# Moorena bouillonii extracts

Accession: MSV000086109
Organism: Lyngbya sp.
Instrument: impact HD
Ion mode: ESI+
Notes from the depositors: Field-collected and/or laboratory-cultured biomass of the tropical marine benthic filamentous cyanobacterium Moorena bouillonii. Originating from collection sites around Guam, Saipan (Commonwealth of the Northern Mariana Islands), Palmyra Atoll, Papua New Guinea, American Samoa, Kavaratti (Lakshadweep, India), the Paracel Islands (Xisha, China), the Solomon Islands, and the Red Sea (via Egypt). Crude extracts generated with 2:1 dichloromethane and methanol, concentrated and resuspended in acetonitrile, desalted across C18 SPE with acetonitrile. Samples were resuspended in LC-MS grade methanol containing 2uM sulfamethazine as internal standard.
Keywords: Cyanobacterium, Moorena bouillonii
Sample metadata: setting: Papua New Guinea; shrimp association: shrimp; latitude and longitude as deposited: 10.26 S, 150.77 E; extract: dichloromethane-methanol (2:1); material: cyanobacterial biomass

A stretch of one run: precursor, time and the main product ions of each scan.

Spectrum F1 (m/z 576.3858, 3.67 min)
306.1928 78, 348.2062 27, 416.3090 31, 428.2723 400, 429.2750 106, 460.2988 167, 461.3029 48, 544.3591 273, 545.3624 87, 576.3859 999

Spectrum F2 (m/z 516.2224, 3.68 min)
195.0440 452, 272.1855 99, 308.1640 238, 310.1603 79, 412.2388 54, 444.2673 101, 448.2182 162, 480.2447 999, 481.2474 243, 482.2431 295

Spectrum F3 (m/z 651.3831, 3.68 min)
224.1473 128, 283.1029 229, 355.2527 49, 410.2066 138, 523.2972 50, 523.3273 50, 648.4182 170, 649.3646 83, 649.4202 56, 651.3832 999

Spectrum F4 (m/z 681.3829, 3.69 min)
224.1473 46, 279.1455 35, 425.2094 224, 426.2093 52, 438.2416 39, 507.2902 82, 551.3239 34, 678.4288 180, 679.4280 104, 681.3827 999

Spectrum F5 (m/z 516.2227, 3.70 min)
195.0443 563, 272.1856 85, 308.1641 279, 310.1611 73, 412.2393 47, 444.2664 98, 448.2179 148, 480.2448 999, 481.2476 270, 482.2417 299

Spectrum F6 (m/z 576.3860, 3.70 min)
306.1941 62, 400.2748 24, 416.3061 33, 428.2720 299, 429.2749 84, 460.2987 147, 461.3036 37, 544.3591 272, 545.3620 82, 576.3856 999

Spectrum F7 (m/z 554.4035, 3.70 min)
161.0742 333, 178.1020 999, 179.0870 177, 196.1140 282, 294.1936 301, 356.2489 166, 374.2618 203, 472.3377 348, 504.3649 427, 522.3757 166

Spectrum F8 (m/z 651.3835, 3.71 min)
210.1327 65, 224.1483 106, 283.1025 267, 410.2086 140, 483.3394 73, 523.3279 64, 648.4182 219, 649.3664 238, 649.4216 76, 651.3825 999

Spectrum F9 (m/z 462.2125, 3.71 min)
98.0301 247, 108.0160 728, 112.0488 261, 121.0760 126, 126.0290 268, 140.0463 999, 141.0310 278, 158.0596 767, 159.0600 124, 224.0574 163

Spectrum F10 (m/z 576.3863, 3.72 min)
306.1921 75, 400.2729 35, 416.3088 28, 428.2714 386, 429.2746 124, 460.2998 174, 461.3026 47, 544.3581 297, 545.3633 101, 576.3856 999

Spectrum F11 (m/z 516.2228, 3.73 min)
195.0438 498, 272.1844 97, 308.1639 284, 309.1678 46, 310.1610 82, 444.2670 111, 448.2153 40, 480.2440 999, 481.2460 236, 482.2426 288

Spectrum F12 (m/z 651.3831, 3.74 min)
210.1322 253, 224.1491 281, 283.1033 214, 395.1613 126, 409.1763 232, 410.2078 164, 648.4206 459, 649.3668 614, 649.4202 210, 651.3837 999

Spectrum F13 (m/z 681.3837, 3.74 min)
224.1480 99, 260.1091 57, 310.1507 59, 424.2249 82, 425.2092 86, 438.2404 154, 551.3238 128, 678.4302 999, 679.4334 501, 681.3828 487

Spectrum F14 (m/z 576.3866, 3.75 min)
210.1309 55, 306.1927 94, 400.2717 60, 428.2720 452, 429.2739 115, 460.2971 159, 544.3598 320, 545.3630 101, 574.3644 69, 576.3857 999

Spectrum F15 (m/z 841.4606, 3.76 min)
156.0803 18, 210.1303 17, 224.1488 33, 383.2820 15, 397.2983 16, 425.2077 73, 439.2259 38, 458.1709 40, 667.3640 21, 841.4598 999

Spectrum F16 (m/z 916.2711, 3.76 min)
407.1202 167, 436.1279 177, 467.1429 301, 481.1592 181, 820.2721 289, 822.2642 168, 880.2916 716, 881.2980 274, 882.2894 354, 916.2710 999

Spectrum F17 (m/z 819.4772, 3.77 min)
99.0141 222, 111.0162 435, 115.0478 331, 143.0462 999, 175.0755 314, 193.1027 127, 211.1156 134, 224.1490 130, 229.1276 190, 243.1439 222

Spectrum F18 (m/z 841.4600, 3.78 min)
224.1477 22, 251.1112 13, 391.2760 12, 425.2090 72, 426.2097 16, 439.2239 35, 440.1673 8, 440.2306 11, 667.3662 21, 841.4591 999

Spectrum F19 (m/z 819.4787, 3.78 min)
99.0146 236, 101.0304 80, 111.0164 352, 115.0479 293, 143.0463 999, 175.0767 242, 211.1141 97, 225.1328 108, 229.1268 170, 243.1438 132

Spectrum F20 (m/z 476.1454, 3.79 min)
120.0153 36, 139.0117 137, 368.2121 72, 404.1892 999, 405.1922 219, 406.1870 270, 440.1671 478, 441.1713 102, 442.1645 262, 443.1667 48

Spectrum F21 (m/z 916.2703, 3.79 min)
407.1174 261, 436.1258 266, 467.1428 342, 481.1574 180, 820.2739 353, 822.2723 156, 880.2922 918, 881.2986 376, 882.2937 391, 916.2707 999

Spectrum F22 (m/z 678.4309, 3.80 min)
210.1291 38, 224.1501 90, 264.1071 31, 324.1702 42, 424.2260 139, 438.2408 85, 487.2792 54, 551.3305 117, 614.3781 30, 678.4312 999

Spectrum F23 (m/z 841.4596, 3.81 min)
224.1485 11, 391.2740 10, 425.2093 73, 426.2131 18, 439.2250 41, 440.1665 8, 440.2286 11, 667.3676 22, 668.3695 7, 841.4596 999

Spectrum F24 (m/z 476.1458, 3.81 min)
139.0122 123, 368.2099 77, 404.1893 999, 405.1918 201, 406.1871 268, 414.2316 34, 416.2313 40, 440.1671 439, 441.1715 101, 442.1642 275

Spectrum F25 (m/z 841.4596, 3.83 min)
224.1495 6, 425.2095 97, 426.2122 20, 427.2120 5, 439.2262 46, 440.2262 7, 667.3662 28, 668.3700 7, 839.5858 11, 841.4597 999

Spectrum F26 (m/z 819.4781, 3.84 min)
99.0145 232, 111.0163 402, 115.0484 253, 143.0464 999, 175.0760 253, 193.1034 111, 207.1201 115, 225.1321 123, 229.1276 208, 243.1434 184

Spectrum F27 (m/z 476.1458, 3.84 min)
139.0124 110, 404.1897 999, 405.1933 183, 406.1876 271, 414.2335 109, 415.2380 69, 416.2331 127, 440.1671 441, 441.1728 95, 442.1658 301

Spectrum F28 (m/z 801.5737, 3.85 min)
210.1378 10, 224.1479 42, 225.1560 14, 399.2234 15, 438.3508 9, 440.1714 18, 441.1790 11, 798.4719 13, 799.5561 79, 801.5716 999

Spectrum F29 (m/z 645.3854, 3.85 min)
143.0465 156, 210.1324 631, 224.1483 101, 246.0945 108, 260.1102 117, 355.2489 127, 406.2127 134, 519.3052 102, 642.4637 999, 643.4686 249

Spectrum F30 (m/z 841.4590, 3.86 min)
224.1486 14, 391.2741 8, 425.2082 84, 426.2141 16, 439.2252 40, 440.2286 7, 667.3683 23, 668.3737 8, 839.5930 26, 841.4584 999

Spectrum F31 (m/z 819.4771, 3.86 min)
99.0142 179, 111.0160 463, 115.0480 278, 143.0461 999, 144.0498 134, 175.0750 257, 193.1038 135, 225.1316 138, 229.1267 178, 243.1438 206

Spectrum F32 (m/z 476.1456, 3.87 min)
139.0118 149, 402.2915 136, 404.1898 999, 405.1939 227, 406.1876 260, 414.2378 144, 415.2383 100, 416.2340 207, 440.1671 409, 442.1655 252

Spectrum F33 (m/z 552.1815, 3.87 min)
195.0437 751, 306.1496 241, 446.2025 252, 478.2297 616, 479.2319 163, 480.2291 167, 514.2065 999, 515.2093 263, 516.2048 609, 517.2089 190

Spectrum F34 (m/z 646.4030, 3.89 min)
182.1341 74, 206.0992 140, 210.1317 468, 224.1477 204, 246.0956 200, 360.1693 97, 406.2145 114, 487.2737 102, 519.3041 81, 646.4047 999

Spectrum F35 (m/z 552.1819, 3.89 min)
195.0437 743, 306.1484 258, 446.2012 171, 478.2285 588, 479.2309 172, 480.2265 169, 514.2063 999, 515.2094 265, 516.2047 574, 517.2071 156

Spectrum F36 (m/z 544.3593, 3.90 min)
100.0831 98, 140.0459 41, 200.1458 140, 228.1427 122, 242.1582 51, 440.3069 100, 484.3362 316, 485.3386 135, 500.3303 114, 544.3577 999

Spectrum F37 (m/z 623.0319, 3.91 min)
224.1477 183, 393.9638 196, 413.9698 151, 415.9666 125, 455.9831 186, 475.9904 191, 477.9854 377, 540.0037 882, 558.0149 296, 623.0310 999

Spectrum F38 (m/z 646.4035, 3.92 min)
206.0990 229, 210.1307 200, 224.1482 201, 246.0951 191, 360.1681 112, 392.1948 65, 406.2150 119, 436.1255 73, 487.2748 113, 646.4045 999

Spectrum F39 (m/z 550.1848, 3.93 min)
195.0433 759, 306.1478 336, 342.1257 151, 344.1220 103, 478.2285 495, 479.2313 135, 480.2272 158, 514.2070 999, 515.2112 208, 516.2043 566

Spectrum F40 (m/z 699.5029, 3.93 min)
224.1493 8, 400.2729 10, 699.5034 999

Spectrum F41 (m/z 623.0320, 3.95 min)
224.1478 280, 393.9636 183, 413.9703 114, 415.9656 109, 455.9819 162, 475.9892 195, 477.9852 320, 540.0037 835, 558.0151 272, 623.0314 999

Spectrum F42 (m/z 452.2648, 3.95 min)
120.0750 179, 348.2809 135, 384.2590 999, 385.2625 253, 386.2563 294, 398.2750 322, 399.2780 88, 400.2731 96, 416.2855 93, 420.2370 121

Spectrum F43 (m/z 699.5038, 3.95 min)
400.2761 16, 401.2807 7, 699.5029 999

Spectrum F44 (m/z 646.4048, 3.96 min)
206.0990 221, 210.1315 141, 224.1475 250, 246.0947 168, 360.1699 146, 406.2141 117, 436.1255 69, 487.2751 105, 600.3604 57, 646.4041 999

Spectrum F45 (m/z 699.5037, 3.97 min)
400.2754 16, 699.5034 999

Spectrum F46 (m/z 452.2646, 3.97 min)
120.0754 198, 348.2821 127, 384.2594 999, 385.2627 254, 386.2574 308, 398.2753 342, 400.2728 85, 416.2862 92, 420.2368 126, 422.2344 87

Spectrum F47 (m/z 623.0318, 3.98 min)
224.1479 241, 331.9435 100, 393.9640 166, 415.9663 101, 455.9829 161, 475.9891 179, 477.9855 332, 540.0038 851, 558.0154 275, 623.0308 999

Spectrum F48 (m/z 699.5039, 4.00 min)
400.2730 20, 401.2794 5, 696.4035 12, 697.4066 6, 699.5037 999

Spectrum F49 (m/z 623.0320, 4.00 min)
224.1480 207, 393.9632 166, 413.9706 116, 455.9825 149, 475.9901 178, 477.9853 319, 540.0041 845, 558.0156 268, 621.3727 184, 623.0310 999

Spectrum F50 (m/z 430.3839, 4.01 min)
311.2837 999, 312.2871 242, 313.2900 28, 317.1242 30, 430.3832 84

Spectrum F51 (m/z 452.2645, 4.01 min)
120.0751 177, 348.2818 106, 384.2592 999, 385.2618 248, 386.2564 289, 398.2759 327, 399.2782 76, 400.2727 96, 416.2856 87, 420.2364 121

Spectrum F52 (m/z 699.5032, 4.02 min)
400.2756 8, 429.2572 6, 696.4031 23, 697.4063 7, 699.5034 999

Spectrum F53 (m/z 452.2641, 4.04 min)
120.0751 182, 348.2813 100, 384.2596 999, 385.2627 265, 386.2574 290, 398.2747 333, 399.2789 100, 400.2727 115, 416.2864 87, 420.2367 116

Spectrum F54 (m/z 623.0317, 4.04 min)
393.9641 177, 413.9699 127, 415.9665 112, 455.9832 169, 475.9893 181, 477.9858 299, 540.0039 886, 558.0154 273, 621.3718 186, 623.0316 999

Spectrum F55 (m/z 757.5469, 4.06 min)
224.1471 9, 400.2747 9, 429.2541 5, 619.3525 8, 757.5467 999

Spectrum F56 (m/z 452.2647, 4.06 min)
120.0758 171, 348.2826 93, 384.2592 999, 385.2638 232, 386.2572 295, 398.2741 304, 399.2769 79, 400.2731 105, 416.2834 100, 420.2368 126

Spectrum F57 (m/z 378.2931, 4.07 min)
83.0546 73, 107.0571 87, 121.0745 70, 135.0554 102, 138.1036 211, 148.0890 82, 166.1009 874, 167.1044 109, 184.1131 999, 378.2933 201

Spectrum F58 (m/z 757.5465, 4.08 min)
400.2756 6, 429.2545 5, 757.5461 999

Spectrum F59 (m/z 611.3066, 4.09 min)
196.1509 54, 224.1481 95, 225.0569 83, 352.1643 79, 465.3284 166, 466.3329 47, 505.3216 111, 575.3292 999, 576.3323 324, 577.3366 62

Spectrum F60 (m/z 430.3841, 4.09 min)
169.0992 26, 188.9964 32, 301.1301 26, 311.2833 999, 312.2874 234, 313.2910 26, 317.1260 52, 430.3821 64
